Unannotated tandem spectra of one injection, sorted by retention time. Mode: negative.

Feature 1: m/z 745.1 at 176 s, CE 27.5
(655.1 1.00)|(654.2 0.62)|(653.3 0.07)|(583.2 0.48)|(582.2 0.25)|(581.2 0.06)|(565.2 0.13)|(564.2 0.06)|(546.0 0.04)|(493.1 0.07)|(492.2 0.03)|(486.2 0.03)|(456.1 0.03)|(421.2 0.03)|(384.0 0.11)|(362.1 0.03)|(361.1 0.02)|(360.0 0.05)|(294.1 0.03)|(292.0 0.03)|(272.0 0.03)|(270.1 0.04)

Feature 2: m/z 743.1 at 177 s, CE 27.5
(654.2 0.06)|(653.0 1.00)|(582.1 0.05)|(581.0 0.53)|(563.2 0.15)|(562.6 0.02)|(491.2 0.07)|(419.2 0.02)|(382.1 0.02)|(381.1 0.03)|(380.2 0.07)|(360.1 0.08)|(351.9 0.02)|(312.0 0.03)|(292.0 0.05)|(269.9 0.06)

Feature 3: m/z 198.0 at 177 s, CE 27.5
(181.9 0.06)|(180.9 1.00)|(165.0 0.04)|(153.0 0.03)

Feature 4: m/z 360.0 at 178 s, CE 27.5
(341.9 0.08)|(324.0 0.08)|(312.0 0.40)|(300.0 0.06)|(269.9 1.00)|(198.0 0.22)

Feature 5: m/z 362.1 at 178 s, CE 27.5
(344.1 0.08)|(343.0 0.07)|(326.1 0.07)|(325.0 0.03)|(314.0 0.41)|(313.0 0.19)|(312.3 0.04)|(302.1 0.05)|(301.1 0.03)|(284.0 0.03)|(272.1 1.00)|(271.0 0.47)|(270.0 0.15)|(200.0 0.24)|(199.0 0.06)|(198.0 0.06)

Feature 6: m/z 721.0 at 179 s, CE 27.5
(709.9 0.05)|(360.0 1.00)|(312.0 0.09)|(270.0 0.26)

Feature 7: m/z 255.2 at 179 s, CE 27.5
(255.0 0.07)|(241.0 0.17)|(240.0 1.00)|(213.1 0.04)|(212.0 0.27)|(211.3 0.06)

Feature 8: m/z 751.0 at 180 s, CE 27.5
(631.1 0.02)|(375.1 1.00)|(255.1 0.36)

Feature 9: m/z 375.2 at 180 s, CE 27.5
(256.1 0.05)|(255.1 1.00)|(241.2 0.04)

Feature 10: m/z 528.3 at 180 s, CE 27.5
(438.2 0.03)|(408.2 0.02)|(390.1 0.06)|(367.2 0.15)|(366.2 1.00)|(348.2 0.02)|(335.3 0.05)|(334.2 0.31)

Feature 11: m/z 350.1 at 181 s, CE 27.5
(306.1 1.00)

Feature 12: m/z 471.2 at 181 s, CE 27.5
(452.0 0.02)|(340.2 0.03)|(333.1 0.03)|(309.1 1.00)|(277.2 0.06)|(233.1 0.07)

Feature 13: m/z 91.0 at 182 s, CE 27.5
(90.9 1.00)|(88.9 0.03)|(71.0 0.08)|(59.0 0.04)

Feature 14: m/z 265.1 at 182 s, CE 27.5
(237.0 0.03)|(223.0 0.04)|(207.1 0.02)|(205.9 0.12)|(195.0 0.10)|(193.9 1.00)|(152.0 0.05)

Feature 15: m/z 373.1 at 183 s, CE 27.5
(355.1 0.09)|(354.1 0.02)|(344.1 0.03)|(329.2 0.06)|(328.2 0.04)|(285.1 0.21)|(283.1 0.19)|(257.0 0.06)|(255.1 0.64)|(243.1 0.21)|(241.1 1.00)|(148.9 0.03)

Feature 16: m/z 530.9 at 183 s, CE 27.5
(265.2 1.00)

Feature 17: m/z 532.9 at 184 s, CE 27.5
(266.2 0.08)|(265.1 1.00)

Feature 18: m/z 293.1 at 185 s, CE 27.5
(250.0 0.09)|(249.0 1.00)

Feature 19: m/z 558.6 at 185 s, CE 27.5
(541.2 0.04)|(540.3 0.04)|(539.2 0.03)|(515.2 0.02)|(514.1 0.02)|(428.2 0.05)|(293.0 1.00)|(291.4 0.02)|(265.2 0.03)

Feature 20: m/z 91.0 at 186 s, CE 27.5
(90.9 1.00)|(88.9 0.06)|(70.9 0.08)|(59.0 0.05)

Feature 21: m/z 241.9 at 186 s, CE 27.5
(225.0 1.00)

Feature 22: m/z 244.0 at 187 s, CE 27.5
(228.0 0.02)|(226.9 1.00)|(225.9 0.12)

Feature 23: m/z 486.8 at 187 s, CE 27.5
(244.0 0.81)|(243.0 0.14)|(242.0 1.00)|(227.0 0.05)|(225.0 0.07)

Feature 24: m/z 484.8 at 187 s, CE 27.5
(242.0 1.00)|(225.0 0.05)

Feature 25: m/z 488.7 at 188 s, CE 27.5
(265.2 0.12)|(244.9 0.68)|(243.9 1.00)|(242.9 0.64)|(242.0 0.72)|(228.0 0.03)|(226.9 0.05)|(225.9 0.03)|(225.0 0.02)|(221.2 0.02)

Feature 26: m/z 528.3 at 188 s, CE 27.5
(510.2 0.02)|(508.9 0.03)|(390.1 0.04)|(367.2 0.14)|(366.2 1.00)|(358.4 0.02)|(335.1 0.06)|(334.1 0.26)|(300.1 0.06)

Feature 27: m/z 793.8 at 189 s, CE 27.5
(793.8 0.03)|(777.1 0.08)|(775.9 0.28)|(774.9 0.16)|(774.2 0.05)|(761.5 0.05)|(758.9 0.06)|(749.4 0.06)|(748.1 0.06)|(682.2 0.25)|(673.3 0.04)|(633.3 0.06)|(632.2 0.07)|(631.1 0.17)|(630.0 0.03)|(616.2 0.03)|(551.2 0.34)|(550.2 1.00)|(549.0 0.08)|(548.1 0.03)|(388.2 0.17)|(373.1 0.04)

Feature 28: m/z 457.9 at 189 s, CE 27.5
(440.2 0.06)|(399.1 1.00)|(398.1 0.05)|(381.2 0.04)|(371.3 0.02)

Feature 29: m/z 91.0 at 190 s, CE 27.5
(90.9 1.00)|(88.9 0.04)|(70.9 0.06)|(59.1 0.04)

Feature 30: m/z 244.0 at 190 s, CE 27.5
(228.0 0.10)|(227.0 1.00)|(226.1 0.10)|(225.3 0.05)|(201.1 0.02)|(200.1 0.03)|(198.9 0.03)

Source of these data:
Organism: Rattus norvegicus
Mass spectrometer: Thermo Q Exactive Orbitrap
This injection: method: negative mode, reversed phase C18-PFP; material: brain tissue; chromatography: Reversed phase; ACE Excel 2 C18-PFP (100 x 2.1mm, 2um)
Title: Cocaine administration and withdrawal
Repository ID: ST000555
